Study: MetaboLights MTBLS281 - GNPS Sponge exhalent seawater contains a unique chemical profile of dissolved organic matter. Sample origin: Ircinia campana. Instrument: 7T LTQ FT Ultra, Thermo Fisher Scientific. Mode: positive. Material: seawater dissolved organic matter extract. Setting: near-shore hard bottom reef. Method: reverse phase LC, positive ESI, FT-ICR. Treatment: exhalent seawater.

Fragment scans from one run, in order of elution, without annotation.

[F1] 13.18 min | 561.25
```text
371.1998 <42>
389.3149 <51>
415.2405 <345>
416.2834 <67>
433.2347 <999>
434.2050 <212>
499.0851 <33>
515.1788 <56>
517.2148 <70>
525.1074 <93>
542.1756 <123>
543.1799 <375>
544.0898 <61>
```

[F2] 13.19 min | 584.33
```text
173.0248 <343>
217.1654 <118>
261.1010 <141>
283.2351 <78>
305.0895 <212>
348.9374 <94>
389.1930 <88>
393.1687 <388>
411.1263 <227>
433.2319 <112>
477.2227 <241>
503.2145 <76>
521.1494 <999>
530.1768 <64>
538.9992 <93>
540.2917 <117>
548.2349 <65>
548.8661 <135>
565.3955 <94>
566.1610 <650>
567.1979 <182>
575.4510 <61>
```

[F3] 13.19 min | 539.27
```text
173.0518 <51>
393.2163 <37>
411.0752 <64>
439.2441 <36>
477.1836 <70>
485.2777 <30>
493.1490 <47>
494.2525 <39>
495.2876 <68>
502.5269 <42>
503.2290 <46>
504.1054 <45>
507.2420 <34>
520.2728 <176>
521.0990 <999>
522.1836 <102>
530.3371 <52>
```

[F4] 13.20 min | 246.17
```text
134.9888 <52>
168.0532 <52>
173.2240 <34>
184.0784 <41>
186.0867 <146>
187.2057 <74>
195.9494 <54>
199.9639 <205>
200.8535 <56>
202.0867 <53>
203.0351 <105>
204.1054 <129>
204.9881 <57>
210.1852 <45>
211.1744 <36>
214.0737 <54>
215.0259 <80>
218.1598 <296>
219.2583 <38>
228.0840 <999>
229.0841 <329>
231.1885 <80>
```

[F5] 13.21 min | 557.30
```text
173.0514 <185>
217.0536 <42>
261.2024 <47>
305.1256 <57>
349.1169 <40>
393.1584 <137>
411.1323 <247>
412.0554 <56>
433.1907 <32>
477.1863 <88>
478.1601 <41>
520.4810 <32>
521.0842 <999>
522.1504 <357>
539.1064 <484>
540.1174 <100>
```

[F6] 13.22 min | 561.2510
```text
389.1338 <37>
415.1841 <322>
416.1903 <81>
433.1842 <999>
434.1585 <192>
435.1503 <32>
526.2026 <34>
543.2285 <138>
544.2126 <194>
545.2154 <45>
```

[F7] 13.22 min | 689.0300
```text
449.3539 <49>
582.9941 <45>
605.6552 <53>
607.1580 <60>
608.2866 <63>
625.4020 <55>
626.4731 <116>
627.1890 <87>
642.2379 <45>
643.3124 <63>
644.2169 <145>
645.2012 <317>
652.1792 <261>
653.1508 <326>
656.3152 <82>
662.0295 <111>
666.7662 <86>
670.1210 <856>
671.0563 <999>
672.0988 <68>
672.6578 <50>
679.8307 <86>
```

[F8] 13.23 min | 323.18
```text
217.0639 <42>
259.1141 <33>
262.9778 <69>
265.0929 <30>
275.0651 <31>
276.9637 <130>
278.1960 <34>
279.0537 <53>
279.9942 <31>
286.9550 <165>
295.1009 <43>
305.1207 <999>
306.0074 <72>
```

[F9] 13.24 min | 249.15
```text
136.9851 <38>
143.1019 <33>
144.9968 <70>
160.9925 <49>
163.0126 <77>
164.9865 <35>
170.9705 <36>
185.0952 <151>
187.1381 <43>
189.0941 <198>
191.0814 <51>
192.9066 <45>
203.0110 <176>
205.1353 <51>
207.1270 <55>
213.1021 <80>
221.0842 <102>
231.0762 <999>
231.9577 <56>
249.1536 <166>
```

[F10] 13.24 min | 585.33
```text
173.0422 <519>
174.0685 <90>
217.1239 <103>
261.1228 <166>
305.2545 <235>
349.0399 <105>
389.2148 <166>
393.1118 <369>
393.9532 <154>
411.0685 <385>
412.1151 <115>
433.1183 <146>
477.3255 <219>
478.1765 <155>
503.1960 <241>
521.0060 <999>
522.0558 <515>
539.2580 <131>
541.2137 <158>
549.0912 <265>
567.0809 <923>
568.2764 <378>
```

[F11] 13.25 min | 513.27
```text
367.0620 <32>
448.9530 <32>
453.0201 <45>
457.2889 <35>
467.2188 <40>
469.0553 <143>
477.0521 <129>
478.1673 <210>
484.3694 <44>
485.1612 <37>
494.3108 <32>
495.0942 <884>
496.0044 <999>
496.6033 <32>
```

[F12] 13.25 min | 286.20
```text
142.0410 <32>
174.0287 <39>
212.1276 <63>
213.0986 <42>
216.2395 <35>
218.2681 <74>
226.0990 <919>
230.0875 <39>
240.2672 <156>
241.1265 <338>
242.1553 <67>
243.2207 <48>
244.1107 <57>
244.9724 <31>
250.1866 <86>
251.0262 <46>
258.1028 <116>
267.9807 <999>
269.0050 <519>
```

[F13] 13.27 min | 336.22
```text
117.0444 <47>
119.0219 <110>
160.9516 <38>
176.1780 <52>
190.1087 <124>
234.1499 <213>
250.1732 <76>
276.0563 <400>
290.0303 <66>
291.1874 <45>
294.1485 <999>
300.1693 <90>
318.0918 <503>
319.0668 <157>
```

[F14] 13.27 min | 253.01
```text
106.9968 <706>
124.9476 <166>
189.0401 <33>
192.0455 <41>
193.1399 <69>
194.9745 <39>
207.0907 <84>
210.9504 <32>
217.0363 <100>
225.0389 <54>
234.1842 <229>
235.0372 <999>
236.0152 <54>
```

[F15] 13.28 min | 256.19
```text
102.1164 <33>
129.9928 <77>
150.0702 <34>
153.0787 <64>
158.0927 <41>
186.0907 <35>
195.9687 <92>
210.0625 <177>
210.9551 <393>
211.8810 <74>
214.0905 <105>
215.1203 <33>
224.0864 <61>
225.0264 <58>
228.2577 <144>
229.0744 <62>
238.1398 <917>
238.9979 <999>
```

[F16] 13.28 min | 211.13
```text
133.0885 <34>
148.9756 <34>
151.0533 <85>
152.0764 <45>
153.0386 <45>
155.0930 <32>
165.0280 <122>
169.0968 <114>
175.2226 <106>
183.0104 <94>
192.9856 <999>
```

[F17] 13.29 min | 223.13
```text
145.0258 <52>
147.0308 <36>
149.0521 <89>
151.0060 <49>
159.0805 <111>
160.8118 <32>
163.0221 <166>
164.9660 <89>
177.0598 <281>
179.1582 <34>
181.0092 <105>
182.0816 <31>
195.0211 <93>
203.9343 <42>
205.0397 <999>
205.9850 <33>
```

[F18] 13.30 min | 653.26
```text
305.2863 <33>
334.9702 <32>
375.1621 <39>
447.3492 <37>
458.0442 <81>
514.2158 <45>
525.2454 <46>
532.1630 <170>
547.3201 <62>
589.2454 <57>
590.9265 <54>
592.2957 <50>
607.1285 <61>
608.3719 <32>
609.4312 <79>
617.0453 <256>
634.3491 <165>
635.2060 <999>
636.1579 <62>
```

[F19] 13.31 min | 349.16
```text
156.0994 <79>
157.1196 <66>
174.0361 <535>
175.0671 <652>
176.1125 <58>
214.1463 <443>
215.1194 <918>
216.1386 <113>
217.1703 <54>
261.0986 <44>
267.1509 <40>
269.1173 <54>
271.1747 <39>
285.1882 <62>
287.2799 <40>
289.2261 <69>
303.0920 <236>
305.0397 <47>
313.0800 <243>
321.1553 <58>
330.9868 <999>
332.0860 <36>
```

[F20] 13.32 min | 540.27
```text
216.9687 <41>
261.1837 <58>
305.2973 <70>
324.2604 <46>
367.2885 <39>
389.1994 <83>
458.1067 <43>
477.1643 <167>
478.1615 <40>
486.9188 <37>
495.1525 <100>
496.0673 <42>
497.3037 <67>
498.2672 <46>
499.0627 <37>
504.0703 <86>
504.9703 <165>
508.2881 <62>
521.2598 <163>
522.1859 <999>
523.0897 <339>
531.1525 <63>
```

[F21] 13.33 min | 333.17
```text
233.1063 <52>
245.0884 <31>
253.0681 <33>
269.1390 <82>
271.2156 <39>
273.0871 <76>
287.1083 <184>
288.1690 <35>
289.2339 <64>
297.2018 <142>
301.1469 <40>
305.2540 <34>
314.3360 <98>
315.1036 <999>
316.0224 <83>
```

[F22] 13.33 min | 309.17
```text
170.0853 <52>
184.1557 <61>
204.1332 <144>
205.0748 <107>
231.1925 <39>
238.1706 <131>
240.1145 <258>
241.2312 <79>
245.1616 <76>
249.0707 <66>
261.1931 <50>
263.1268 <169>
264.1626 <54>
265.0971 <47>
267.0681 <57>
273.0742 <125>
277.1960 <40>
279.1408 <43>
281.1176 <101>
290.1551 <54>
291.0864 <999>
291.9518 <113>
```

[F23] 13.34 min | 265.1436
```text
187.0712 <50>
201.0725 <52>
204.9330 <101>
207.0376 <35>
208.9995 <68>
219.0283 <117>
220.0937 <45>
221.0937 <35>
223.1564 <72>
229.0967 <75>
237.1919 <130>
247.0423 <999>
```

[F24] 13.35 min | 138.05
```text
69.0117 <85>
83.9675 <32>
90.9503 <33>
96.0190 <999>
96.9270 <463>
109.0303 <125>
110.0473 <376>
120.0592 <351>
121.0843 <146>
123.0324 <45>
```

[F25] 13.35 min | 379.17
```text
297.1821 <45>
300.7668 <37>
315.0638 <90>
319.2647 <39>
325.0346 <49>
333.1227 <171>
334.1158 <66>
335.1329 <43>
336.1264 <42>
343.1919 <195>
347.1237 <37>
349.2932 <51>
351.2421 <46>
360.2469 <155>
361.0844 <999>
362.0813 <86>
370.2317 <49>
```

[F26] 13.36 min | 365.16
```text
260.1345 <145>
287.1880 <31>
301.1846 <80>
303.1194 <38>
305.2445 <42>
318.1377 <32>
319.0772 <96>
320.1360 <30>
321.1376 <53>
329.0372 <215>
346.2758 <153>
347.0597 <999>
348.0895 <96>
```

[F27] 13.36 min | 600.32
```text
173.1558 <186>
261.0461 <52>
305.0882 <176>
389.2208 <58>
433.1957 <133>
437.3062 <131>
455.1610 <259>
477.2018 <126>
519.2034 <72>
521.3214 <284>
536.3902 <52>
538.1815 <52>
539.2117 <71>
547.0958 <151>
556.4291 <58>
564.0598 <144>
564.7722 <258>
565.2889 <999>
581.5449 <80>
582.1635 <632>
583.1083 <200>
590.8153 <86>
```

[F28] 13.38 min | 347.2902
```text
156.1870 <89>
174.1065 <999>
175.1501 <113>
214.1570 <823>
215.1213 <141>
```

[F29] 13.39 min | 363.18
```text
259.2256 <37>
273.1595 <50>
275.1065 <35>
299.2492 <62>
301.1389 <66>
309.1102 <37>
316.9810 <183>
318.2966 <39>
319.1016 <37>
327.1866 <98>
344.1398 <139>
345.0975 <999>
346.1021 <93>
```

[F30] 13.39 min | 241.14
```text
165.1322 <34>
168.9767 <30>
179.1791 <46>
180.9780 <66>
182.8679 <43>
185.2086 <35>
194.9346 <132>
196.1488 <54>
197.0212 <34>
199.0703 <65>
205.0629 <133>
213.1788 <77>
223.0560 <999>
224.1048 <58>
```

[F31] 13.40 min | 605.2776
```text
415.1891 <33>
433.1882 <33>
459.1556 <424>
460.1798 <112>
477.2564 <999>
478.1718 <167>
543.1820 <32>
560.2609 <33>
561.3718 <51>
569.0826 <41>
569.8008 <37>
586.4114 <58>
587.1451 <355>
588.1127 <82>
```

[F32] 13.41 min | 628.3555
```text
217.0440 <184>
261.1031 <360>
305.1431 <275>
349.1833 <239>
389.1690 <151>
433.2084 <389>
437.0639 <595>
455.3082 <376>
477.1889 <250>
500.1624 <119>
521.1614 <277>
526.4130 <99>
547.4949 <118>
565.1505 <831>
565.9673 <160>
583.1461 <178>
584.2123 <333>
592.2711 <150>
592.9774 <282>
610.2039 <999>
610.9952 <200>
611.5381 <185>
```

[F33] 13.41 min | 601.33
```text
173.0475 <97>
217.0463 <75>
261.2161 <105>
305.0979 <82>
349.0446 <63>
434.0457 <67>
437.2354 <144>
438.3557 <127>
455.0897 <219>
456.1744 <223>
478.1381 <90>
521.2727 <228>
522.2521 <242>
548.0860 <69>
555.3133 <105>
557.2979 <74>
565.1600 <999>
566.1385 <977>
573.6532 <85>
582.8561 <484>
583.3809 <710>
584.2438 <241>
```

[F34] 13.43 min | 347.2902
```text
156.0921 <112>
174.1072 <999>
214.1794 <997>
329.0943 <127>
```

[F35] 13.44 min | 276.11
```text
190.0580 <31>
203.9910 <840>
205.1833 <60>
215.9396 <81>
217.0932 <33>
218.0222 <204>
219.0600 <47>
220.1205 <34>
230.1193 <224>
230.9504 <38>
231.9879 <84>
233.0323 <999>
234.1492 <218>
240.2056 <48>
248.0022 <110>
258.0644 <824>
259.0516 <93>
```

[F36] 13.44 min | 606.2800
```text
371.1436 <103>
389.1410 <117>
459.2139 <358>
460.3431 <240>
461.2644 <36>
477.2554 <999>
478.3167 <427>
479.2236 <99>
499.5375 <53>
517.1471 <218>
518.3799 <127>
519.2719 <49>
545.0602 <33>
562.1873 <37>
569.3189 <39>
570.2133 <106>
571.1518 <117>
587.2051 <125>
588.1011 <519>
589.1128 <117>
597.7725 <42>
606.2795 <135>
```

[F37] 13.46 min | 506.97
```text
233.2023 <48>
235.1699 <104>
253.0904 <129>
361.1439 <110>
378.8885 <80>
416.2254 <51>
429.0892 <60>
443.2996 <50>
445.2506 <58>
446.1567 <47>
447.2596 <66>
453.2750 <76>
461.2795 <153>
462.3118 <117>
463.1196 <107>
468.1776 <58>
470.2296 <122>
471.1176 <287>
488.2893 <805>
489.1058 <999>
490.0884 <59>
498.3482 <63>
```

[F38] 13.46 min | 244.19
```text
156.0796 <46>
157.9846 <41>
184.1776 <42>
185.1151 <43>
188.1799 <34>
196.0939 <47>
198.1972 <236>
198.9725 <173>
200.1787 <82>
201.1335 <49>
202.0350 <82>
216.2488 <164>
226.1049 <999>
227.0220 <415>
```

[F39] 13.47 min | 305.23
```text
155.1100 <71>
172.9290 <71>
217.1465 <103>
230.9931 <35>
241.2478 <36>
243.2204 <35>
245.1789 <58>
247.1591 <45>
251.2152 <57>
259.0768 <132>
261.1831 <71>
263.1485 <41>
269.1177 <722>
277.1190 <49>
286.3344 <35>
287.1048 <999>
288.1429 <73>
```

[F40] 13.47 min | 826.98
```text
414.3094 <94>
494.2269 <52>
548.1344 <52>
580.2487 <72>
647.3962 <79>
656.3909 <64>
689.9119 <50>
745.1621 <116>
746.0685 <77>
746.8360 <60>
764.0822 <74>
772.9236 <85>
775.8522 <55>
781.1833 <131>
783.2761 <121>
790.2833 <216>
791.2233 <151>
794.0814 <90>
794.9070 <52>
808.3684 <999>
809.2254 <704>
818.7349 <70>
```

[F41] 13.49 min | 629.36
```text
217.2531 <124>
261.1334 <202>
305.2887 <61>
349.1318 <193>
350.3078 <104>
390.3622 <107>
433.4055 <84>
454.9654 <79>
456.2537 <133>
460.3756 <60>
467.1681 <72>
478.2889 <115>
521.9874 <96>
565.1794 <501>
566.1907 <826>
583.1188 <150>
584.3210 <87>
585.4030 <93>
593.3276 <307>
594.3591 <112>
611.0721 <999>
612.1604 <490>
```

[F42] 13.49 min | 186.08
```text
88.0420 <285>
108.9409 <31>
110.0650 <39>
125.8954 <246>
127.1038 <88>
130.0267 <69>
138.0825 <48>
140.0661 <103>
142.1483 <62>
143.9998 <297>
156.1165 <33>
158.0667 <33>
167.9978 <999>
169.0385 <58>
```

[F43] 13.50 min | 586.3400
```text
261.0881 <55>
305.2245 <177>
306.2230 <301>
307.2317 <57>
389.3429 <65>
390.2044 <158>
391.3336 <67>
411.9349 <71>
413.1714 <75>
478.0710 <52>
509.3091 <55>
521.4046 <128>
522.1777 <749>
523.2219 <401>
539.0510 <92>
540.0881 <237>
541.1430 <138>
542.2147 <152>
550.2243 <145>
550.8780 <87>
568.0530 <999>
568.9900 <242>
```

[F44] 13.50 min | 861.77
```text
399.4541 <142>
475.3117 <107>
490.3229 <70>
607.0536 <104>
661.0695 <110>
729.2780 <194>
734.3245 <113>
761.4331 <97>
767.2936 <123>
787.4874 <142>
793.3694 <149>
799.9568 <238>
815.5076 <106>
817.1969 <160>
825.2512 <638>
826.1703 <81>
829.5584 <130>
842.6767 <983>
843.3520 <999>
844.2845 <169>
851.9430 <296>
861.7655 <546>
```

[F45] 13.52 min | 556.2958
```text
305.1339 <111>
389.0668 <58>
411.0839 <45>
521.1888 <411>
538.1608 <92>
539.0231 <999>
```

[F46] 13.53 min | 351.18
```text
287.1353 <37>
291.0532 <41>
293.2184 <33>
297.3537 <33>
305.1378 <182>
306.2084 <51>
307.1594 <48>
315.1365 <201>
319.1605 <33>
323.1855 <44>
332.2768 <90>
333.1229 <999>
334.0515 <106>
```

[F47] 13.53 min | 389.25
```text
271.1377 <32>
309.1519 <33>
315.2437 <28>
325.2555 <35>
327.2428 <25>
329.0904 <36>
331.2125 <101>
343.0690 <90>
344.1756 <23>
345.1512 <58>
353.0450 <83>
354.2524 <25>
356.9011 <25>
361.2288 <33>
371.1126 <687>
372.1090 <79>
389.2471 <999>
```

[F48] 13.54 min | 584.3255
```text
173.0611 <37>
195.1887 <35>
216.8889 <44>
261.0591 <60>
305.1166 <401>
323.0957 <44>
349.1885 <33>
389.1841 <214>
411.0395 <68>
432.9906 <100>
520.7363 <45>
521.2557 <999>
538.1959 <33>
539.0302 <222>
539.6655 <38>
540.2131 <63>
541.1793 <32>
548.2484 <88>
548.9265 <61>
565.4277 <79>
566.1968 <571>
567.1365 <133>
```

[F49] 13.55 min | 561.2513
```text
345.1049 <232>
385.2750 <132>
415.1417 <285>
429.1822 <49>
433.2091 <999>
434.1827 <121>
473.2156 <65>
481.3657 <42>
497.1381 <60>
499.2603 <43>
500.2133 <55>
507.0157 <112>
515.2334 <129>
516.0267 <71>
516.8405 <58>
524.3904 <140>
525.0535 <154>
529.2073 <68>
542.2470 <276>
543.1627 <891>
544.0989 <148>
552.5013 <48>
```

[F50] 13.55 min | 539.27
```text
195.0005 <33>
217.1304 <34>
261.1570 <30>
305.2721 <142>
389.1573 <73>
411.0736 <35>
450.1964 <33>
477.2184 <53>
493.2224 <93>
494.6579 <34>
495.2266 <69>
496.3572 <40>
503.1265 <107>
504.1024 <69>
520.2556 <74>
521.1132 <999>
522.2552 <171>
530.1077 <39>
```

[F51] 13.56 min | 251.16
```text
164.9772 <38>
176.9321 <193>
179.1324 <32>
191.0560 <84>
193.0473 <43>
205.0139 <115>
206.9834 <31>
209.0240 <81>
215.1462 <97>
223.0565 <59>
232.2377 <31>
233.0439 <999>
234.1187 <43>
```

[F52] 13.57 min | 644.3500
```text
216.9524 <95>
261.1313 <119>
305.1388 <78>
371.2176 <90>
389.1396 <89>
393.1913 <194>
433.1048 <84>
437.1418 <73>
477.2648 <106>
481.0817 <225>
499.2213 <160>
521.3448 <134>
565.1884 <390>
582.3946 <78>
583.1266 <196>
592.3497 <75>
600.2071 <137>
608.2151 <175>
609.1505 <999>
626.1934 <953>
627.2024 <340>
635.4749 <77>
```

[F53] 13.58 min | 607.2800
```text
301.1686 <68>
327.0815 <64>
328.0105 <72>
345.1748 <62>
346.2434 <132>
433.0478 <60>
456.0585 <94>
460.2970 <139>
473.2999 <75>
474.2235 <205>
475.0234 <77>
477.2108 <220>
478.2017 <456>
479.2372 <366>
545.3387 <67>
561.2176 <129>
563.2429 <194>
570.7393 <149>
589.0880 <999>
589.7321 <97>
590.2339 <121>
597.9078 <62>
```

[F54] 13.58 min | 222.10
```text
87.9267 <150>
98.0287 <59>
102.0175 <60>
115.9343 <81>
129.9757 <179>
143.9154 <58>
147.1033 <69>
148.0248 <681>
161.0823 <81>
162.0535 <56>
162.9704 <70>
176.0163 <95>
177.0437 <71>
178.0881 <73>
179.0839 <68>
179.9464 <92>
180.9589 <44>
186.0519 <35>
194.0953 <90>
203.0250 <249>
204.0452 <999>
205.1158 <75>
```

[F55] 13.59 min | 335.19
```text
189.1129 <53>
245.1509 <32>
247.1437 <37>
271.2419 <90>
275.0716 <63>
277.0544 <43>
289.1324 <181>
291.2430 <36>
299.0904 <139>
303.1058 <42>
317.0714 <999>
318.0959 <80>
```

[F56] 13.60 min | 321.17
```text
237.1676 <39>
243.1567 <90>
246.9755 <60>
257.2407 <31>
259.2108 <32>
261.0699 <72>
263.0886 <45>
265.0231 <74>
275.1703 <153>
277.1020 <31>
285.0952 <206>
289.0777 <40>
293.1512 <37>
303.0899 <999>
304.1568 <37>
```

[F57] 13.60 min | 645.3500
```text
305.1641 <66>
306.1711 <49>
393.4524 <48>
394.2408 <62>
437.1407 <41>
481.1286 <53>
482.1435 <94>
499.0754 <82>
521.3073 <50>
539.1456 <38>
565.2898 <78>
566.0970 <151>
583.2758 <42>
584.1202 <40>
599.0880 <49>
600.0953 <72>
601.0445 <132>
609.2927 <413>
610.2445 <548>
626.3747 <59>
627.0889 <999>
628.2184 <258>
```

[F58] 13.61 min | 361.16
```text
273.2414 <33>
283.2657 <30>
287.1691 <41>
297.1065 <68>
299.1926 <46>
301.0311 <84>
315.0979 <219>
316.1838 <43>
317.1518 <90>
325.1040 <155>
342.1113 <108>
343.0523 <999>
344.0700 <67>
```

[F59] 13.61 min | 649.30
```text
345.0958 <57>
415.2331 <272>
433.3141 <168>
499.2180 <64>
503.2757 <920>
504.2944 <117>
516.9990 <53>
521.1957 <999>
522.2841 <120>
561.3638 <494>
562.3539 <74>
570.3283 <59>
586.9935 <75>
589.1605 <59>
604.4813 <89>
605.1746 <197>
605.9445 <74>
613.1699 <230>
617.0051 <89>
631.1697 <920>
632.1916 <175>
639.8131 <159>
```

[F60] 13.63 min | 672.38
```text
261.1924 <139>
305.1111 <93>
349.0027 <78>
389.1781 <169>
393.1465 <271>
411.0464 <100>
433.1521 <143>
477.2660 <92>
499.0100 <98>
504.7206 <148>
521.1597 <184>
565.0793 <83>
600.0839 <89>
609.1951 <999>
610.5231 <69>
636.2798 <279>
637.1785 <91>
638.1109 <71>
640.3277 <90>
653.2384 <92>
654.1824 <976>
655.1808 <486>
```

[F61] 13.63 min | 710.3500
```text
509.8903 <34>
518.2281 <72>
540.3133 <41>
560.3297 <50>
582.4006 <34>
612.1757 <99>
629.1370 <36>
638.1281 <63>
647.9481 <81>
666.3374 <215>
671.7974 <45>
674.0505 <181>
674.6660 <42>
678.4891 <38>
682.5408 <47>
683.4111 <80>
687.5994 <56>
690.2412 <48>
691.3053 <95>
692.0660 <999>
693.0149 <177>
700.9431 <236>
```

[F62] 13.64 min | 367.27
```text
116.9330 <55>
175.0740 <106>
233.0250 <122>
251.0141 <32>
291.1349 <30>
303.1815 <71>
305.1576 <35>
309.0858 <48>
313.2437 <38>
321.1710 <159>
322.2366 <124>
323.2292 <37>
331.1060 <152>
335.1188 <35>
349.1161 <999>
350.1805 <199>
```

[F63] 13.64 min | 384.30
```text
250.2968 <31>
296.0410 <32>
303.1285 <30>
310.1403 <42>
312.1124 <41>
321.0996 <32>
322.3470 <35>
323.9778 <36>
330.2355 <36>
337.6939 <52>
338.2129 <114>
339.0367 <189>
340.1219 <106>
341.1188 <72>
348.0540 <62>
348.7121 <87>
349.2611 <136>
356.0154 <34>
359.6930 <31>
361.7536 <48>
366.1149 <602>
367.0250 <999>
```
